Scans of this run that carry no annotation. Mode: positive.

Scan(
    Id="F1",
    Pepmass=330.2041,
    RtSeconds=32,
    msms=[(83.062, 11), (107.059, 18), (124.087, 67), (125.084, 8), (148.086, 55), (165.114, 100), (166.096, 22), (166.115, 14), (189.114, 7), (207.124, 46), (208.886, 6), (218.861, 7), (230.141, 19), (231.139, 6)]
)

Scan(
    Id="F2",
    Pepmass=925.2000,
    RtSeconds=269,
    msms=[(108.023, 2), (134.939, 2), (147.072, 2), (247.935, 2), (325.671, 2), (499.735, 3), (538.011, 2), (566.982, 2), (650.843, 2), (789.991, 3), (922.012, 100), (922.166, 4), (923.004, 27), (923.142, 3)]
)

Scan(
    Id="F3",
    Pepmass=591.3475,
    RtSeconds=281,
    msms=[(91.055, 3), (105.067, 6), (111.067, 2), (117.073, 9), (155.087, 4), (191.086, 2), (192.095, 3), (203.084, 3), (218.117, 2), (233.132, 27), (234.137, 6), (278.190, 100), (279.194, 23), (280.200, 6)]
)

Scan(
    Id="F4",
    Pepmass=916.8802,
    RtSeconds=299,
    msms=[(120.082, 100), (129.099, 96), (149.109, 66), (183.113, 62), (198.124, 92), (201.120, 98), (209.137, 62), (224.062, 64), (241.095, 63), (254.104, 71), (256.139, 64), (366.187, 67), (548.291, 82), (653.025, 82)]
)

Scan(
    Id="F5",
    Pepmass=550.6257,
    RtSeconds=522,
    msms=[(115.964, 10), (126.052, 13), (227.201, 11), (273.204, 11), (298.347, 20), (298.877, 12), (300.350, 10), (389.786, 10), (407.318, 11), (441.266, 11), (546.394, 10), (547.496, 12), (548.482, 11), (550.628, 100)]
)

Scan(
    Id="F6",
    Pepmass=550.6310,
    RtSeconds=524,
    msms=[(87.041, 100), (110.975, 87), (119.084, 70), (133.105, 75), (136.061, 58), (177.163, 67), (205.104, 60), (205.933, 53), (265.170, 71), (281.140, 54), (298.338, 73), (327.191, 63), (384.973, 55), (547.491, 57)]
)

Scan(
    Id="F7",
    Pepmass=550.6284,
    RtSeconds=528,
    msms=[(177.116, 8), (189.172, 9), (194.994, 9), (243.140, 9), (263.907, 8), (296.340, 8), (298.358, 15), (299.359, 9), (325.034, 10), (354.114, 9), (371.106, 9), (501.195, 10), (548.498, 9), (550.628, 100)]
)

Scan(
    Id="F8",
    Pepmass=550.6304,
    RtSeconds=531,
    msms=[(87.042, 9), (117.091, 10), (223.056, 8), (240.877, 9), (258.954, 9), (298.359, 17), (306.880, 8), (339.301, 8), (355.091, 11), (399.085, 10), (411.201, 8), (451.064, 9), (532.485, 8), (550.630, 100)]
)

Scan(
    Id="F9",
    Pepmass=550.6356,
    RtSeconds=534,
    msms=[(87.050, 9), (119.087, 7), (177.106, 6), (209.136, 7), (239.063, 6), (241.216, 6), (275.150, 7), (298.347, 10), (309.159, 8), (332.855, 6), (434.417, 7), (547.526, 7), (548.289, 12), (550.634, 100)]
)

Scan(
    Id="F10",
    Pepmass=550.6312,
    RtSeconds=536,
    msms=[(171.008, 8), (223.065, 7), (274.890, 6), (298.356, 10), (304.365, 6), (322.281, 6), (326.125, 6), (379.352, 7), (421.300, 7), (443.036, 6), (461.212, 9), (489.534, 6), (547.477, 7), (550.628, 100)]
)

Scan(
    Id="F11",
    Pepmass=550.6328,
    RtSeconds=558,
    msms=[(88.983, 6), (137.068, 5), (182.105, 4), (263.134, 4), (342.196, 5), (347.801, 5), (391.361, 4), (400.085, 4), (462.291, 7), (546.291, 5), (547.646, 5), (548.609, 5), (549.075, 5), (550.636, 100)]
)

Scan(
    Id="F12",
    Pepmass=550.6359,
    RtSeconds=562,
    msms=[(87.045, 5), (127.151, 4), (163.088, 4), (179.200, 4), (187.121, 4), (216.187, 4), (285.016, 5), (298.353, 6), (344.771, 4), (442.454, 4), (452.166, 4), (535.696, 4), (547.502, 4), (550.634, 100)]
)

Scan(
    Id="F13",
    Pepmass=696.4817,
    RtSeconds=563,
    msms=[(87.046, 100), (88.049, 30), (117.093, 45), (145.085, 25), (175.139, 43), (176.137, 17), (206.152, 19), (233.182, 26), (261.173, 38), (311.305, 29), (313.191, 20), (341.197, 21), (591.367, 23), (649.428, 20)]
)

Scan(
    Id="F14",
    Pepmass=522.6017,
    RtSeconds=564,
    msms=[(95.089, 8), (125.106, 8), (137.017, 8), (165.126, 8), (190.939, 10), (235.900, 9), (258.211, 9), (261.213, 9), (341.197, 8), (354.088, 9), (354.990, 8), (393.307, 8), (440.453, 9), (522.603, 100)]
)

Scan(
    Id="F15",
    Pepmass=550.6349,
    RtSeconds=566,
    msms=[(87.049, 4), (95.085, 5), (133.090, 4), (283.286, 7), (295.280, 3), (298.361, 9), (335.099, 4), (399.239, 3), (437.122, 4), (446.192, 4), (502.108, 4), (515.958, 3), (530.340, 4), (550.636, 100)]
)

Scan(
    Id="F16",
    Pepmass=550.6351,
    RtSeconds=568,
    msms=[(93.900, 3), (97.110, 4), (113.137, 3), (151.088, 4), (213.161, 3), (222.903, 3), (227.096, 3), (282.296, 3), (298.347, 9), (309.081, 3), (316.051, 3), (356.921, 5), (533.903, 3), (550.636, 100)]
)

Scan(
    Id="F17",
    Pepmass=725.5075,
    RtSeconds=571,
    msms=[(87.046, 100), (88.049, 22), (89.062, 21), (116.078, 17), (117.098, 31), (145.088, 24), (186.130, 17), (200.127, 17), (203.133, 44), (233.177, 26), (261.170, 30), (341.206, 26), (417.245, 21), (475.299, 30)]
)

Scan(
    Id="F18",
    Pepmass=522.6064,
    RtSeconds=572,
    msms=[(190.911, 8), (196.019, 7), (239.106, 7), (278.756, 7), (290.866, 7), (298.354, 9), (309.323, 9), (355.197, 7), (356.099, 7), (451.791, 8), (467.131, 8), (501.843, 7), (520.349, 7), (522.604, 100)]
)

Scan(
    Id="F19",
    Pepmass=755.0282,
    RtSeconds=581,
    msms=[(87.045, 100), (88.050, 45), (99.083, 23), (115.080, 25), (117.091, 42), (145.089, 38), (160.125, 22), (203.133, 69), (204.130, 22), (233.177, 49), (261.175, 33), (417.259, 23), (475.304, 34), (707.469, 19)]
)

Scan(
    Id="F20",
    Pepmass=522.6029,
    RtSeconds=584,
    msms=[(95.085, 6), (155.859, 5), (194.913, 6), (253.043, 7), (270.319, 6), (298.352, 8), (359.209, 5), (385.244, 5), (392.295, 5), (501.815, 6), (507.422, 6), (520.569, 8), (521.016, 6), (522.608, 100)]
)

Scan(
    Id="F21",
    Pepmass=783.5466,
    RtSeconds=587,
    msms=[(87.045, 100), (99.083, 20), (115.073, 23), (117.093, 29), (145.089, 33), (175.135, 22), (200.127, 58), (203.132, 80), (204.132, 20), (233.182, 39), (286.088, 18), (399.247, 19), (475.300, 33), (487.319, 18)]
)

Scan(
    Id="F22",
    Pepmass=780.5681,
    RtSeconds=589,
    msms=[(87.046, 81), (88.051, 24), (117.093, 31), (145.091, 22), (175.136, 45), (203.133, 100), (233.180, 36), (261.174, 18), (319.218, 15), (359.203, 18), (417.254, 17), (589.377, 17), (707.477, 19), (765.503, 14)]
)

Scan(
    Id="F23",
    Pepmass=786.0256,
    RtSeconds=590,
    msms=[(87.045, 52), (117.090, 25), (200.126, 28), (203.135, 49), (229.148, 32), (319.219, 17), (341.201, 24), (359.218, 23), (417.248, 29), (457.282, 20), (475.301, 39), (591.392, 20), (765.524, 19), (786.024, 100)]
)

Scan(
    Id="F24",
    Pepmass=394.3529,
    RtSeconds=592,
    msms=[(89.090, 1), (134.099, 25), (135.102, 4), (157.097, 1), (160.044, 1), (252.178, 1), (294.706, 1), (322.259, 7), (323.266, 5), (324.271, 1), (355.260, 1), (356.257, 1), (379.680, 1), (394.353, 100)]
)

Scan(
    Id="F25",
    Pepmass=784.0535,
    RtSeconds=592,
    msms=[(87.047, 100), (99.083, 18), (117.093, 36), (145.089, 18), (175.137, 26), (200.122, 18), (203.131, 29), (203.158, 21), (261.175, 21), (319.211, 30), (399.248, 23), (417.261, 27), (475.312, 19), (707.465, 17)]
)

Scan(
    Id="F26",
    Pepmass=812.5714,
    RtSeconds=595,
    msms=[(87.045, 100), (99.084, 13), (117.093, 20), (145.090, 36), (157.126, 21), (175.135, 17), (203.132, 62), (233.183, 31), (261.174, 35), (287.189, 18), (291.220, 25), (319.211, 13), (649.422, 12), (650.425, 14)]
)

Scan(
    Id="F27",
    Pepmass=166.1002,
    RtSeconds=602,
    msms=[(80.028, 7), (83.063, 12), (86.969, 6), (105.984, 7), (107.060, 16), (117.062, 6), (123.094, 4), (124.090, 100), (125.075, 6), (125.092, 15), (125.122, 4), (125.895, 4), (139.132, 4), (141.056, 5)]
)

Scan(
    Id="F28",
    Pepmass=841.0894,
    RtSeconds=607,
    msms=[(87.046, 100), (117.094, 34), (145.089, 17), (175.138, 34), (200.126, 36), (203.132, 29), (233.177, 18), (261.173, 28), (262.184, 18), (319.219, 27), (377.261, 20), (417.244, 31), (435.303, 18), (457.275, 15)]
)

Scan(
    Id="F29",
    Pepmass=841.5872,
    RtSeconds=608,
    msms=[(87.046, 100), (117.092, 31), (159.145, 33), (175.138, 36), (200.123, 18), (203.130, 36), (204.135, 22), (251.187, 21), (291.229, 30), (319.211, 19), (341.195, 30), (515.334, 16), (574.386, 21), (763.482, 18)]
)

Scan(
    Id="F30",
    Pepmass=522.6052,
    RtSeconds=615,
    msms=[(187.944, 10), (191.905, 8), (197.120, 8), (198.026, 8), (202.137, 11), (255.266, 11), (270.314, 12), (272.216, 9), (298.353, 11), (346.144, 8), (395.017, 8), (520.341, 17), (520.694, 8), (522.606, 100)]
)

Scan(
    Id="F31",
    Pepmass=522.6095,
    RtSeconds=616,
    msms=[(143.106, 6), (155.177, 7), (190.904, 14), (202.026, 6), (270.327, 8), (271.328, 7), (312.288, 7), (332.094, 7), (376.183, 8), (441.820, 8), (459.199, 7), (480.088, 8), (520.599, 8), (522.606, 100)]
)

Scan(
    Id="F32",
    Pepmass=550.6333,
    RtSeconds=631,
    msms=[(107.091, 6), (133.091, 5), (137.102, 5), (177.192, 4), (179.201, 4), (343.129, 5), (389.882, 4), (463.247, 4), (498.118, 7), (518.493, 4), (530.361, 4), (534.641, 4), (548.524, 5), (550.638, 100)]
)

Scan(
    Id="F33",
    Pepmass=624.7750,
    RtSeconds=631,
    msms=[(87.045, 10), (393.978, 10), (396.089, 6), (413.990, 7), (415.985, 5), (417.245, 6), (457.995, 5), (475.993, 5), (477.997, 10), (533.353, 5), (540.017, 25), (558.041, 8), (622.044, 100), (623.043, 29)]
)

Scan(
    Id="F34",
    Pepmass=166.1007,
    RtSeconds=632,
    msms=[(60.066, 8), (83.074, 10), (102.865, 7), (106.904, 4), (107.062, 14), (108.054, 7), (108.905, 5), (124.089, 100), (125.093, 7), (137.111, 7)]
)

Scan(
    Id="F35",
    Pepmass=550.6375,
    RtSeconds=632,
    msms=[(101.068, 6), (115.966, 5), (136.061, 5), (158.960, 5), (163.089, 5), (253.297, 5), (298.341, 12), (298.362, 13), (299.364, 5), (391.061, 5), (418.657, 5), (475.566, 5), (507.430, 5), (550.634, 100)]
)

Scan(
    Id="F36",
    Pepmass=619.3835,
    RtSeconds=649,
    msms=[(241.110, 25), (242.285, 27), (311.295, 35), (353.947, 27), (393.968, 30), (393.995, 44), (413.971, 28), (476.009, 36), (477.977, 40), (533.437, 26), (540.014, 58), (558.021, 43), (617.413, 51), (619.382, 100)]
)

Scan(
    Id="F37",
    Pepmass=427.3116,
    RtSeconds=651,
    msms=[(90.979, 10), (113.063, 12), (115.967, 12), (153.115, 10), (165.110, 10), (191.095, 11), (198.912, 11), (219.141, 10), (221.117, 10), (256.266, 12), (320.135, 11), (324.327, 10), (329.198, 10), (427.316, 100)]
)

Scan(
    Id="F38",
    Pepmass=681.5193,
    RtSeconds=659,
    msms=[(87.046, 31), (145.091, 21), (175.131, 36), (233.187, 29), (365.224, 20), (495.281, 100), (496.279, 26), (551.343, 53), (552.351, 40), (591.381, 22), (607.406, 66), (608.409, 29), (663.476, 46), (664.480, 28)]
)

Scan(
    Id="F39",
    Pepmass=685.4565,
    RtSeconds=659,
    msms=[(87.048, 18), (89.065, 8), (99.082, 9), (115.081, 11), (157.131, 7), (200.129, 16), (204.132, 8), (313.199, 8), (417.260, 11), (475.292, 12), (533.338, 9), (568.372, 10), (609.412, 9), (685.454, 100)]
)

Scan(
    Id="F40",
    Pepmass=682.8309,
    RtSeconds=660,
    msms=[(99.082, 19), (115.081, 21), (117.095, 40), (203.137, 29), (233.182, 20), (439.216, 25), (495.279, 85), (496.283, 29), (551.345, 100), (552.351, 36), (607.412, 63), (608.413, 31), (663.474, 45), (664.479, 48)]
)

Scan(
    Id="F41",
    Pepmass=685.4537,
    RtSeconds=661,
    msms=[(87.047, 14), (89.065, 6), (99.085, 8), (145.095, 8), (200.128, 7), (203.135, 13), (319.214, 7), (341.205, 8), (417.263, 7), (475.293, 7), (497.275, 8), (533.327, 6), (609.422, 7), (685.453, 100)]
)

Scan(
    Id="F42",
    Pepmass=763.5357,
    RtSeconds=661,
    msms=[(87.047, 11), (101.074, 100), (106.967, 17), (175.147, 14), (190.906, 13), (242.205, 15), (291.247, 11), (363.223, 12), (431.028, 11), (507.114, 14), (530.362, 12), (695.859, 16), (760.924, 12), (763.528, 13)]
)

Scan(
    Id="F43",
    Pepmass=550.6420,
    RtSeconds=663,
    msms=[(118.973, 6), (133.092, 5), (168.949, 6), (217.066, 5), (243.795, 6), (246.219, 6), (265.000, 6), (288.262, 5), (298.354, 11), (299.367, 6), (318.996, 5), (327.224, 5), (506.257, 6), (550.647, 100)]
)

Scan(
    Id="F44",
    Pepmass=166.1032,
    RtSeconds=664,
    msms=[(83.063, 10), (106.905, 15), (107.064, 8), (108.083, 8), (108.910, 8), (109.076, 9), (123.082, 8), (123.097, 6), (124.047, 6), (124.091, 100), (125.092, 21), (126.088, 8), (127.010, 7)]
)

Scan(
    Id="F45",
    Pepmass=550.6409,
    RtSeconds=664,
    msms=[(51.916, 10), (117.971, 9), (133.083, 7), (147.124, 6), (173.140, 7), (215.140, 9), (298.355, 7), (317.995, 7), (359.214, 7), (531.530, 7), (534.770, 7), (535.469, 6), (548.623, 6), (550.641, 100)]
)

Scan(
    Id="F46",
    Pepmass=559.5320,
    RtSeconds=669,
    msms=[(88.047, 3), (123.057, 5), (269.257, 5), (277.085, 4), (309.155, 4), (335.151, 3), (400.879, 4), (416.926, 4), (457.293, 3), (515.336, 11), (515.984, 4), (556.600, 5), (557.191, 4), (559.531, 100)]
)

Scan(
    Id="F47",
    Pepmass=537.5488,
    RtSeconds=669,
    msms=[(121.957, 3), (190.912, 3), (281.303, 16), (281.978, 2), (282.185, 3), (282.289, 100), (283.287, 17), (284.300, 3), (299.314, 25), (300.315, 5), (309.342, 3), (310.325, 4), (311.314, 3), (537.553, 4)]
)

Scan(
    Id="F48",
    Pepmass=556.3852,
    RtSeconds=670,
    msms=[(116.080, 81), (203.130, 77), (219.179, 68), (238.273, 74), (257.171, 69), (293.170, 83), (316.925, 81), (327.246, 84), (361.157, 81), (531.864, 100), (536.385, 78), (551.812, 91), (553.358, 75), (553.836, 75)]
)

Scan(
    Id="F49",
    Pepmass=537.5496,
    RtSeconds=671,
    msms=[(115.965, 2), (254.253, 2), (255.254, 2), (281.302, 19), (282.288, 100), (283.291, 25), (284.293, 4), (299.314, 15), (300.320, 6), (301.311, 3), (310.320, 3), (311.317, 2), (327.344, 2), (537.543, 3)]
)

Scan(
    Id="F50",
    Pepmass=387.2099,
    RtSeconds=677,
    msms=[(107.039, 9), (120.972, 10), (139.141, 9), (163.157, 13), (212.965, 11), (216.920, 10), (241.124, 11), (275.071, 9), (283.155, 9), (326.291, 12), (341.204, 14), (342.217, 9), (385.271, 25), (387.210, 100)]
)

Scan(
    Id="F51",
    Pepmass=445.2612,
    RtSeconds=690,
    msms=[(93.068, 28), (101.074, 44), (118.982, 33), (140.044, 45), (184.896, 36), (198.041, 35), (234.936, 36), (297.089, 48), (341.206, 57), (381.150, 30), (398.422, 34), (399.246, 100), (401.249, 33), (443.192, 31)]
)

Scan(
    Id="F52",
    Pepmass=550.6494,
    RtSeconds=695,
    msms=[(101.074, 9), (107.051, 7), (117.096, 7), (175.129, 6), (250.091, 6), (272.973, 6), (289.250, 6), (345.004, 6), (347.268, 6), (417.250, 6), (501.340, 7), (530.361, 7), (531.341, 6), (550.646, 100)]
)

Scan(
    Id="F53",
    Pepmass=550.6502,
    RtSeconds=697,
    msms=[(192.992, 6), (213.125, 7), (282.289, 8), (297.328, 6), (304.984, 8), (413.146, 6), (449.368, 8), (475.325, 11), (475.750, 7), (502.261, 7), (530.355, 8), (536.333, 8), (549.078, 7), (550.648, 100)]
)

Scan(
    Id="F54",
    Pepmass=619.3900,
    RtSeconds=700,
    msms=[(148.933, 15), (158.138, 14), (175.086, 14), (230.989, 14), (241.111, 14), (242.121, 19), (282.295, 15), (301.952, 15), (310.324, 16), (394.086, 14), (476.006, 19), (478.007, 18), (540.037, 36), (619.387, 100)]
)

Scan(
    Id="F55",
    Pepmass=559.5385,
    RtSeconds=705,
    msms=[(87.047, 14), (88.050, 14), (115.079, 14), (145.973, 16), (189.135, 13), (222.986, 14), (297.203, 14), (392.997, 16), (393.068, 13), (425.027, 14), (459.307, 12), (515.336, 13), (550.889, 14), (559.536, 100)]
)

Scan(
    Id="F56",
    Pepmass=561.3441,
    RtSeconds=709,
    msms=[(132.988, 13), (178.023, 15), (188.082, 15), (229.038, 17), (239.204, 14), (280.273, 20), (296.094, 12), (310.216, 16), (310.324, 19), (367.235, 14), (517.335, 19), (559.390, 60), (559.538, 66), (561.349, 100)]
)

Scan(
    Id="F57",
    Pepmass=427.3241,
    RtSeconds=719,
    msms=[(90.982, 11), (119.963, 11), (153.995, 11), (158.971, 11), (172.038, 14), (177.115, 12), (191.036, 14), (193.088, 10), (222.990, 15), (281.085, 19), (295.036, 15), (379.258, 14), (383.342, 15), (427.320, 100)]
)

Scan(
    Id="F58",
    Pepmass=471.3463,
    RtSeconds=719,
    msms=[(101.079, 15), (110.948, 12), (135.000, 13), (138.969, 13), (256.033, 15), (285.109, 13), (348.205, 12), (369.255, 12), (379.374, 13), (423.355, 14), (427.008, 12), (453.280, 12), (469.416, 17), (471.349, 100)]
)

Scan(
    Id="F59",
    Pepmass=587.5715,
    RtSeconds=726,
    msms=[(133.095, 7), (201.130, 7), (218.079, 7), (246.972, 6), (252.992, 6), (304.210, 8), (337.060, 7), (355.042, 6), (357.147, 7), (523.042, 6), (546.208, 6), (554.186, 6), (570.996, 6), (587.563, 100)]
)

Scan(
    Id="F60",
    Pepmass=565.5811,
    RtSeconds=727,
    msms=[(225.758, 10), (281.306, 20), (282.290, 100), (283.295, 32), (299.311, 31), (300.307, 9), (309.337, 20), (310.321, 99), (311.332, 24), (312.326, 11), (327.349, 16), (562.356, 11), (563.393, 9), (565.589, 27)]
)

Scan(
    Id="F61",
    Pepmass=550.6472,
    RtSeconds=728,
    msms=[(87.045, 11), (90.982, 8), (117.096, 10), (132.997, 8), (175.137, 8), (193.136, 8), (217.099, 8), (255.175, 8), (326.121, 7), (380.937, 8), (383.229, 7), (413.478, 8), (491.402, 8), (550.649, 100)]
)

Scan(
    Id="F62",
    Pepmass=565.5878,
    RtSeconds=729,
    msms=[(115.966, 9), (281.301, 18), (282.291, 100), (283.296, 32), (284.291, 7), (299.318, 20), (300.316, 14), (309.338, 15), (310.322, 97), (311.326, 33), (327.349, 18), (328.349, 8), (563.357, 6), (565.591, 22)]
)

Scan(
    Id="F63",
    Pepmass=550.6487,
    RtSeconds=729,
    msms=[(91.054, 8), (133.089, 15), (177.022, 7), (177.130, 7), (203.135, 8), (223.072, 6), (240.987, 8), (298.366, 9), (349.302, 8), (372.258, 7), (483.337, 7), (521.387, 9), (548.475, 6), (550.652, 100)]
)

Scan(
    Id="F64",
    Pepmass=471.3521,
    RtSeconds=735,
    msms=[(89.066, 100), (153.056, 62), (158.976, 90), (214.013, 70), (260.999, 56), (269.012, 54), (294.148, 57), (301.079, 60), (355.281, 59), (369.284, 55), (384.977, 55), (397.140, 57), (417.253, 60), (445.415, 62)]
)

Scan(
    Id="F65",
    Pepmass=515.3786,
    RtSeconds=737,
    msms=[(74.955, 12), (101.098, 11), (140.983, 12), (175.979, 11), (179.115, 15), (253.028, 15), (333.002, 14), (347.011, 11), (367.072, 11), (403.261, 12), (407.416, 11), (501.077, 11), (513.362, 13), (515.378, 100)]
)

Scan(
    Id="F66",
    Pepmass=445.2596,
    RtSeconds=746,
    msms=[(87.050, 11), (165.010, 11), (171.972, 9), (259.088, 11), (272.010, 9), (283.160, 8), (303.032, 8), (341.207, 15), (353.231, 9), (367.899, 9), (399.250, 19), (400.254, 11), (443.325, 21), (445.257, 100)]
)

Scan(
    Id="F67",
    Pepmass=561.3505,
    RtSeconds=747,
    msms=[(125.141, 10), (226.959, 22), (262.095, 12), (282.289, 20), (286.097, 12), (310.321, 23), (327.363, 11), (334.076, 12), (362.841, 11), (515.344, 24), (559.294, 11), (559.403, 44), (559.541, 57), (561.350, 100)]
)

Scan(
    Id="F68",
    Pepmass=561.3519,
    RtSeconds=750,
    msms=[(182.905, 8), (221.109, 9), (243.292, 9), (245.234, 10), (299.315, 8), (391.016, 8), (411.825, 9), (428.997, 9), (515.348, 14), (536.366, 9), (559.398, 34), (559.535, 35), (559.637, 9), (561.354, 100)]
)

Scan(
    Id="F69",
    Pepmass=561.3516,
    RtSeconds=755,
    msms=[(117.966, 10), (132.991, 10), (237.126, 9), (282.283, 18), (290.965, 10), (299.325, 13), (327.351, 9), (394.083, 11), (427.190, 9), (515.335, 10), (517.364, 12), (559.404, 40), (559.536, 44), (561.349, 100)]
)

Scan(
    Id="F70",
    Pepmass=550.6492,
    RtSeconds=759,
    msms=[(101.076, 9), (118.978, 11), (138.019, 8), (207.104, 8), (216.983, 11), (220.946, 8), (275.143, 8), (298.360, 10), (319.010, 9), (417.894, 10), (429.297, 15), (485.140, 8), (548.299, 8), (550.651, 100)]
)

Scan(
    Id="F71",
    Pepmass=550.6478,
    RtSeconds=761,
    msms=[(133.971, 9), (162.074, 11), (177.125, 11), (184.903, 9), (255.243, 8), (298.363, 8), (299.364, 9), (311.303, 10), (315.861, 11), (421.364, 9), (464.264, 12), (513.004, 10), (530.350, 8), (550.647, 100)]
)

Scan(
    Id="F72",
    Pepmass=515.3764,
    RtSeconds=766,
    msms=[(115.970, 11), (177.133, 10), (205.132, 12), (211.796, 13), (217.086, 11), (311.113, 14), (329.011, 11), (333.189, 10), (345.013, 11), (349.091, 11), (351.181, 10), (441.822, 11), (510.276, 13), (515.374, 100)]
)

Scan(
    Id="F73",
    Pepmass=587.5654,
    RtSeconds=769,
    msms=[(101.070, 12), (157.134, 18), (168.114, 12), (174.058, 14), (227.965, 12), (252.032, 18), (325.342, 12), (381.017, 15), (502.185, 12), (516.980, 18), (554.382, 26), (565.384, 13), (566.377, 12), (587.557, 100)]
)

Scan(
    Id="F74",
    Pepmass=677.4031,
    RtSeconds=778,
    msms=[(117.961, 33), (139.078, 63), (158.959, 56), (197.114, 35), (516.167, 34), (532.054, 36), (551.348, 40), (585.531, 35), (598.367, 36), (611.372, 32), (652.926, 32), (673.517, 34), (675.441, 100), (675.523, 42)]
)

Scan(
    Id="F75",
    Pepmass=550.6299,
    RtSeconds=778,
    msms=[(117.965, 8), (120.086, 8), (132.991, 8), (166.024, 10), (176.024, 8), (213.017, 8), (254.982, 7), (272.957, 8), (282.274, 8), (297.202, 8), (319.022, 9), (530.375, 8), (533.338, 8), (550.630, 100)]
)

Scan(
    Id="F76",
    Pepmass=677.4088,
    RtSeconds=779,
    msms=[(165.004, 14), (184.979, 19), (222.975, 18), (286.095, 15), (383.999, 15), (495.261, 15), (509.022, 18), (599.371, 18), (607.032, 21), (631.407, 22), (640.403, 15), (675.433, 21), (675.517, 16), (677.410, 100)]
)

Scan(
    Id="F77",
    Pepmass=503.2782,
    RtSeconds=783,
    msms=[(115.965, 10), (189.013, 10), (270.146, 10), (273.137, 10), (357.207, 15), (396.287, 10), (399.228, 16), (415.223, 15), (437.203, 14), (457.277, 38), (458.335, 11), (501.001, 10), (501.347, 15), (503.277, 100)]
)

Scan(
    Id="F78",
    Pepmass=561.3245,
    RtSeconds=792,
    msms=[(101.064, 13), (158.969, 14), (227.221, 12), (299.220, 12), (308.199, 12), (349.009, 11), (369.788, 11), (374.108, 11), (515.323, 22), (515.941, 13), (516.318, 12), (559.380, 47), (559.513, 32), (561.327, 100)]
)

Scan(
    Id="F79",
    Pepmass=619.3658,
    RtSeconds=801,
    msms=[(222.987, 13), (285.138, 11), (286.348, 11), (310.998, 11), (395.989, 11), (413.982, 13), (481.983, 11), (532.305, 12), (540.016, 15), (559.009, 11), (573.368, 19), (600.961, 11), (617.393, 22), (619.368, 100)]
)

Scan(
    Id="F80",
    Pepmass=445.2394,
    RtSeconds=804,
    msms=[(104.992, 11), (128.136, 9), (140.050, 10), (158.967, 10), (194.089, 8), (199.050, 10), (222.977, 9), (242.904, 8), (258.121, 11), (277.028, 10), (307.231, 10), (343.196, 10), (399.240, 41), (445.238, 100)]
)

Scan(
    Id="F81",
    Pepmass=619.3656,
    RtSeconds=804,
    msms=[(104.991, 8), (223.046, 11), (225.971, 8), (236.930, 9), (347.015, 8), (448.709, 9), (454.107, 8), (539.997, 9), (540.026, 13), (574.363, 8), (575.412, 8), (594.407, 9), (617.394, 26), (619.363, 100)]
)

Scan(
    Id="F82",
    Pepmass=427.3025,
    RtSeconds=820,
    msms=[(89.058, 11), (140.976, 9), (171.009, 11), (176.980, 8), (189.013, 11), (190.999, 9), (192.991, 10), (217.915, 8), (237.132, 9), (239.055, 11), (317.128, 9), (350.042, 12), (370.977, 11), (427.297, 100)]
)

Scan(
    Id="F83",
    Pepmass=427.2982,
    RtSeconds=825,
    msms=[(119.954, 10), (133.969, 9), (153.058, 9), (190.902, 8), (228.101, 9), (236.139, 10), (245.088, 9), (281.027, 9), (292.057, 9), (359.227, 9), (373.341, 10), (381.307, 9), (425.392, 10), (427.298, 100)]
)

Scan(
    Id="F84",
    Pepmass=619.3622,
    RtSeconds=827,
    msms=[(451.001, 17), (475.980, 14), (540.001, 17), (573.348, 25), (573.383, 25), (583.377, 15), (587.619, 15), (597.880, 14), (615.568, 17), (616.593, 27), (617.392, 20), (617.577, 18), (617.646, 15), (619.364, 100)]
)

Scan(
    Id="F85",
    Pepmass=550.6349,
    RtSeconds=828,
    msms=[(87.046, 13), (117.957, 10), (132.081, 13), (143.083, 11), (161.090, 10), (267.016, 12), (271.252, 11), (273.158, 10), (298.334, 11), (354.080, 11), (391.279, 10), (530.342, 14), (536.689, 11), (550.629, 100)]
)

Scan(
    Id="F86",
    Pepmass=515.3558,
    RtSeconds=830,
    msms=[(148.990, 10), (159.075, 10), (175.040, 10), (189.049, 9), (191.023, 13), (226.956, 12), (256.265, 10), (259.021, 10), (301.223, 10), (379.014, 12), (468.941, 10), (469.318, 12), (469.811, 11), (515.352, 100)]
)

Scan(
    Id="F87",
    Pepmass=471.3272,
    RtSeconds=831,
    msms=[(117.957, 9), (146.023, 8), (151.018, 10), (258.997, 8), (265.238, 8), (304.120, 9), (332.926, 7), (357.007, 9), (387.994, 9), (390.979, 8), (401.000, 8), (408.450, 8), (469.197, 7), (471.332, 100)]
)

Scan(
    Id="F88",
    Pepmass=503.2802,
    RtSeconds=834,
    msms=[(163.005, 15), (235.022, 15), (237.996, 14), (270.862, 15), (336.205, 14), (353.242, 15), (359.204, 14), (359.302, 15), (457.277, 24), (458.270, 14), (459.294, 14), (501.291, 15), (501.331, 24), (503.277, 100)]
)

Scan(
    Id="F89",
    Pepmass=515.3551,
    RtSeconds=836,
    msms=[(90.979, 10), (189.180, 9), (228.227, 8), (232.975, 11), (244.073, 10), (280.057, 10), (339.157, 10), (408.181, 13), (417.780, 10), (467.360, 10), (477.006, 11), (512.089, 10), (513.492, 8), (515.357, 100)]
)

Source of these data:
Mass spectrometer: maXis
Run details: method: C18 RP-UHPLC, positive mode, maXis Impact; run type: blank
Project: Breast Milk metabolomics - Solvent Screen - take 2
Tags: human samples, breast milk
MassIVE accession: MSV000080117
